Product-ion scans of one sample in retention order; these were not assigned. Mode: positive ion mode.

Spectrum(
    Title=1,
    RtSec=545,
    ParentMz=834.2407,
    msms=[(184.075,15),(281.059,5),(282.061,5),(355.058,5),(355.078,10),(356.078,9),(400.986,8),(415.044,8),(834.241,100)]
)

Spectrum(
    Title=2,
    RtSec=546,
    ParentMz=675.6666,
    msms=[(360.352,23),(640.627,100),(658.637,3),(675.662,14)]
)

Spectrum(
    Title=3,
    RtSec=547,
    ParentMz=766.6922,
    msms=[(83.087,4),(100.113,21),(102.133,5),(133.085,3),(155.012,3),(184.070,6),(184.079,5),(311.241,7),(341.301,6),(367.202,3),(376.212,2),(387.280,3),(467.355,4),(579.545,3),(581.531,10),(581.551,9),(625.516,47),(651.530,61),(681.620,79),(749.465,4),(749.491,9),(749.514,18),(766.683,100)]
)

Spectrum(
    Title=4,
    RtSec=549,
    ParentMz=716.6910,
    msms=[(59.062,14),(59.084,1),(184.074,1),(356.964,2),(445.203,1),(575.481,1),(575.506,1),(601.516,3),(609.279,2),(681.596,1),(714.406,1),(716.692,100)]
)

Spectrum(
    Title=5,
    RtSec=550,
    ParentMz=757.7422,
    msms=[(55.057,1),(83.087,2),(100.113,26),(337.240,4),(338.244,3),(398.299,1),(696.601,1),(697.591,9),(757.743,100)]
)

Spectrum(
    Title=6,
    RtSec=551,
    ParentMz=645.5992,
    msms=[(125.103,10),(133.088,64),(177.116,25),(178.122,37),(221.130,41),(281.189,27),(460.275,80),(463.379,40),(463.418,100),(543.482,65),(628.470,93),(645.601,65)]
)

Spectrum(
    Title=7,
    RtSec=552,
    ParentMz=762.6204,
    msms=[(184.073,29),(343.255,2),(680.619,100),(702.592,4),(702.618,2)]
)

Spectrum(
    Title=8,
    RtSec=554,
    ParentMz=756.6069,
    msms=[(100.114,3),(184.073,1),(337.242,30),(355.254,1),(360.351,1),(397.302,2),(416.316,2),(636.541,1),(696.585,38),(756.608,100)]
)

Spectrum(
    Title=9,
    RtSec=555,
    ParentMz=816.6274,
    msms=[(184.072,3),(337.243,11),(696.590,24),(756.606,100),(757.602,3),(758.582,3)]
)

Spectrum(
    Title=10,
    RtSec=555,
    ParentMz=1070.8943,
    msms=[(413.266,90),(635.539,2),(663.449,4),(680.620,100),(1034.923,2),(1070.895,90)]
)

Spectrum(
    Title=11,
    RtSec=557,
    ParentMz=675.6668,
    msms=[(360.352,16),(640.628,100),(658.640,3),(675.665,11)]
)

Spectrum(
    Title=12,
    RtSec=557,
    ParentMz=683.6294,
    msms=[(585.546,1),(640.615,1),(683.631,100)]
)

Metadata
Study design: Rats selectively bred for low (LCR) or high (HCR) running capacity were sampled at rest or after 10 minutes of exercise. Mitochondria isolated from gastrocnemius muscle were profiled by lipidomics-style LC-MS. The design compares exercise versus rest and the two lines.
Method: positive mode
Run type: pooled QC
Project: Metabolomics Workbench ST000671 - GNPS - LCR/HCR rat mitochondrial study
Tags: Metabolomics Workbench, ST000671, MS analysis
